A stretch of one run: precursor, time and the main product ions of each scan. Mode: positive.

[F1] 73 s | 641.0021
299.160 10
493.852 13
518.011 12
582.016 22
602.023 100
603.020 20

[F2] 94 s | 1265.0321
309.129 5
622.029 13
642.785 4
644.009 100
645.017 24

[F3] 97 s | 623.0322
289.945 6
331.954 10
351.961 6
393.969 19
413.978 13
415.972 12
455.986 17
457.983 5
475.995 20
477.989 32
478.989 5
540.005 92
541.007 10
558.017 29
559.018 4
623.032 100

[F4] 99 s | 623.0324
287.947 4
289.943 6
331.954 8
351.960 6
393.971 20
413.977 12
415.974 11
455.986 17
457.984 5
475.995 20
477.990 36
478.987 4
540.007 97
541.009 13
558.016 33
623.032 100

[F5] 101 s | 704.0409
276.873 5
602.022 23
644.014 100
645.020 12
685.980 9

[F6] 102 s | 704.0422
602.031 17
622.013 5
644.006 100
645.011 13
685.970 6

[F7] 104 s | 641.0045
475.122 11
582.019 12
602.029 100
603.021 11
640.997 12

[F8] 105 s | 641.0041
381.146 10
602.021 100
603.025 17
622.022 10

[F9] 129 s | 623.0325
269.936 4
289.944 6
331.953 10
351.960 9
353.955 4
393.970 22
395.967 4
413.978 10
415.973 12
455.987 18
457.983 6
475.993 20
477.989 36
478.988 6
540.006 91
541.010 10
558.018 32
559.019 4
623.032 100

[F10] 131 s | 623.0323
269.939 4
287.948 4
289.943 6
331.952 11
333.950 4
351.960 8
373.965 4
393.971 21
413.976 14
415.973 13
455.987 17
457.983 6
475.993 22
477.988 36
478.989 5
540.006 97
541.010 12
558.016 31
623.032 100

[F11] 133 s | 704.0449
366.843 5
602.026 28
606.999 6
644.009 100
645.028 14
661.747 5

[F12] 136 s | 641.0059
455.985 10
582.028 15
583.026 10
602.028 100
603.029 18
622.016 12
637.966 15
640.999 12

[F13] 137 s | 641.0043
247.946 8
330.992 9
570.760 8
574.016 9
602.023 100
603.031 18
604.019 8
622.027 16
640.999 9

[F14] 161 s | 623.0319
269.937 4
287.947 4
289.943 6
290.928 4
291.938 4
311.948 4
331.954 11
333.949 4
351.960 8
353.955 4
393.971 21
413.977 11
415.970 12
455.988 16
457.982 7
475.994 20
477.990 37
478.987 4
540.006 93
541.009 11
558.017 30
559.019 4
623.032 100

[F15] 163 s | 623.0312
289.942 6
290.926 4
331.954 10
333.949 4
351.961 8
353.954 5
373.962 4
393.970 20
395.963 4
413.976 13
415.973 12
455.986 17
457.980 5
475.991 20
477.989 35
540.006 100
541.007 11
558.016 32
623.032 100

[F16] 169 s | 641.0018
395.957 8
506.732 9
518.006 16
562.001 12
576.288 8
602.021 100
603.024 16
604.031 8

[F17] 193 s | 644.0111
355.875 5
366.812 5
435.974 5
582.012 9
582.116 5
599.956 5
602.024 41
603.023 6
619.959 5
644.008 100

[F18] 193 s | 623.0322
287.946 4
289.942 6
331.953 10
351.959 6
393.970 18
395.966 4
413.977 11
415.973 12
455.987 16
457.982 5
475.992 21
477.989 35
478.988 4
540.005 93
541.007 12
558.016 28
623.031 100

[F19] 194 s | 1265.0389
644.014 100
645.003 15
645.036 12
1070.623 5

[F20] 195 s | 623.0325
287.949 4
289.943 5
331.953 9
351.959 7
353.958 4
373.963 4
393.971 20
413.977 9
415.973 11
455.986 15
457.983 4
475.993 17
477.990 31
478.988 4
540.006 88
541.009 12
558.015 29
623.031 100

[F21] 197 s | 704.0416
137.012 6
299.984 7
602.016 9
623.029 6
641.025 5
644.012 100
645.019 18

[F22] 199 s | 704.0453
206.990 6
313.133 6
378.977 5
602.028 15
603.032 5
644.009 100
645.011 18

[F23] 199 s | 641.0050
540.002 16
602.024 100
603.054 12
641.001 15

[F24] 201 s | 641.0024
477.995 12
562.013 8
582.018 9
602.018 100
603.031 16
622.023 9
640.995 9

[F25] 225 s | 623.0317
289.941 5
331.953 10
351.960 7
353.955 4
393.970 18
413.975 12
415.971 11
455.987 19
457.982 4
475.994 20
477.988 36
540.006 90
541.009 10
558.017 32
559.020 4
623.032 100

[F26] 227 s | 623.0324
289.944 4
331.952 9
351.961 7
393.969 17
413.976 10
415.973 11
455.987 19
457.984 6
475.994 20
477.988 37
478.987 4
540.006 92
541.008 10
558.016 28
623.032 100

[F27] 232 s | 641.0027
146.060 10
252.844 10
298.202 9
540.028 15
602.021 100
603.011 19

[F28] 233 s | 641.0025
355.222 17
540.007 27
549.870 16
555.088 18
582.010 15
602.019 100
603.039 15
641.010 19

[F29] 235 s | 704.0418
602.034 16
644.013 100
645.019 8
646.024 5
663.184 4

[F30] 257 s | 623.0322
269.937 4
289.944 6
291.940 4
309.951 4
329.959 4
331.953 8
351.960 7
373.964 4
393.970 17
413.977 13
415.972 11
416.962 3
455.987 15
457.981 5
475.993 20
477.990 35
540.006 90
541.007 12
558.017 31
623.032 100

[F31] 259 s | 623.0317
269.937 4
289.944 6
331.954 9
351.958 5
353.956 4
393.971 18
395.965 5
413.978 11
415.973 11
455.987 18
457.981 5
475.995 19
477.989 32
478.989 4
540.006 88
541.007 10
558.018 32
559.017 4
623.032 100

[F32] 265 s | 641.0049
355.834 21
480.478 18
538.016 19
582.007 23
602.021 100
604.030 23

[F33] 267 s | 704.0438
95.008 6
468.537 6
602.024 7
644.009 100
645.016 15

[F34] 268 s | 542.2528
356.191 2
386.066 2
443.310 3
461.324 4
462.333 4
524.249 2
542.253 100

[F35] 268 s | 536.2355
148.001 5
157.088 3
185.137 3
191.004 3
333.186 3
474.153 3
500.219 7
516.178 5
518.231 13
520.252 4
536.234 100

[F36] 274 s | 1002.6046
201.163 1
208.065 1
339.267 3
464.282 100
465.285 34
466.284 10
467.285 2
482.293 13
483.296 4
484.295 1
500.304 3

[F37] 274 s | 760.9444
148.005 2
201.164 2
339.271 3
354.166 1
464.282 100
465.285 33
466.284 8
467.280 2
482.293 16
483.297 5
484.301 1
486.264 23
487.269 7
500.315 2
501.301 1
504.274 26
505.280 7
506.280 2
522.286 66
523.291 19
524.287 4
525.289 2

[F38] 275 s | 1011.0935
464.283 98
465.287 23
466.288 8
482.292 38
483.298 9
484.293 4
486.264 5
486.318 2
500.304 18
501.301 4
502.301 4
504.271 10
505.278 2
506.273 1
507.285 2
522.287 100
523.293 37
524.285 9
525.294 4
948.988 1
981.598 2
999.587 8
1000.610 6
1001.600 4
1003.563 2

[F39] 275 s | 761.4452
148.002 2
208.064 6
321.258 3
328.160 2
339.276 6
354.169 3
464.283 100
465.287 31
466.276 19
467.292 2
468.282 4
482.291 14
483.302 2
486.260 31
487.244 2
487.273 7
488.263 2
500.299 6
504.273 38
505.287 11
506.272 3
522.285 70
523.290 27
524.293 8
538.248 9
539.256 2
556.260 3

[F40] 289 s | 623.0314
287.947 5
289.944 6
291.937 4
331.953 12
333.948 4
351.960 8
353.957 4
393.971 20
395.965 4
413.977 14
415.972 12
455.987 19
457.983 6
475.994 20
477.989 41
478.991 4
540.007 100
541.008 13
558.016 34
559.018 4
623.032 100

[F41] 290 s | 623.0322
287.947 4
289.944 7
290.926 4
329.958 4
331.954 12
333.950 3
349.962 3
351.960 9
353.954 4
393.971 21
395.965 5
413.975 14
415.971 13
455.987 20
457.984 6
475.994 22
477.989 36
540.006 100
541.008 11
558.018 30
559.020 3
623.032 92

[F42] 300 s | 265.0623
95.086 2
105.045 2
113.003 2
127.030 6
136.904 2
143.027 10
152.061 50
153.069 35
154.074 3
159.022 9
160.023 4
165.081 3
166.070 2
168.053 4
169.060 5
170.071 5
171.020 11
171.081 2
175.017 2
189.031 100
189.154 2
190.033 10
194.131 2
215.026 3
233.035 13
234.037 2
265.062 72

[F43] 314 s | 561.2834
123.118 2
142.939 100
143.939 2
144.936 2
148.005 15
160.947 6
161.130 2
164.917 3
215.182 3
255.207 3
291.016 2
350.136 2
381.319 4
383.334 3
384.898 2
441.334 12
442.340 6
443.342 2
459.349 3
506.324 5
507.331 2
510.901 2
527.307 2
528.312 23
546.322 2
559.256 2
559.374 2
561.283 14

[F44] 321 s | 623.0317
289.942 7
290.928 4
291.940 5
331.955 12
351.960 7
353.955 5
393.971 20
395.965 5
413.976 15
415.972 15
455.988 19
457.986 8
475.992 22
477.990 40
478.989 5
540.006 100
541.010 11
558.016 33
623.032 98

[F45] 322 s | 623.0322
269.935 5
287.949 4
289.944 6
290.927 5
291.937 4
331.954 10
351.960 8
352.945 4
353.954 6
393.971 22
395.966 4
413.977 15
415.972 12
455.989 18
457.986 6
475.994 22
477.989 38
478.991 4
540.006 100
541.012 12
558.017 35
623.033 98

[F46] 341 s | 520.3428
104.108 21
107.089 2
184.073 100
185.078 4
258.108 5
259.115 2
405.313 3
423.328 12
424.316 2
441.336 7
442.331 3
463.049 2
481.230 3
502.332 4
503.324 2
520.335 6

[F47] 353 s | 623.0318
269.934 5
289.942 8
329.957 4
331.954 12
351.961 7
353.955 5
393.971 21
395.966 6
413.976 14
415.972 13
455.988 20
457.981 5
475.993 21
477.989 39
478.987 4
540.005 100
541.006 11
558.016 34
559.017 5
623.032 91

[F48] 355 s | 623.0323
269.936 5
287.947 4
289.943 7
290.927 5
329.958 4
331.956 12
351.960 7
353.954 5
373.966 4
393.971 26
395.969 5
413.976 15
415.973 15
455.989 19
457.985 6
475.994 22
477.989 42
478.991 4
540.006 100
541.009 13
558.017 33
559.018 4
623.032 100

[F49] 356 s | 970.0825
162.072 5
327.080 9
349.060 100
350.062 18
351.065 6
455.306 5
644.003 26

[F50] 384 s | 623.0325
269.936 4
289.943 9
291.940 5
311.947 4
331.953 12
351.960 10
353.956 5
393.971 23
395.968 5
413.977 17
415.974 14
455.987 23
457.983 7
475.993 25
477.989 38
478.988 4
540.007 100
541.008 11
558.017 36
559.022 5
623.032 98

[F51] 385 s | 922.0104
214.053 1
301.070 1
301.140 22
302.144 3
440.186 1
548.906 1
677.970 2
789.991 4
922.008 100

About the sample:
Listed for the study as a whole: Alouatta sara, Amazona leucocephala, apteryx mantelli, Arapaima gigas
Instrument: maXis
Method: Kinetex Polar C18, qTOF maXis, positive mode
Extract: methanol, 6x diluted
Study: FB-IIN-GNPS Bile acids animal extracts 88 pos
Accession: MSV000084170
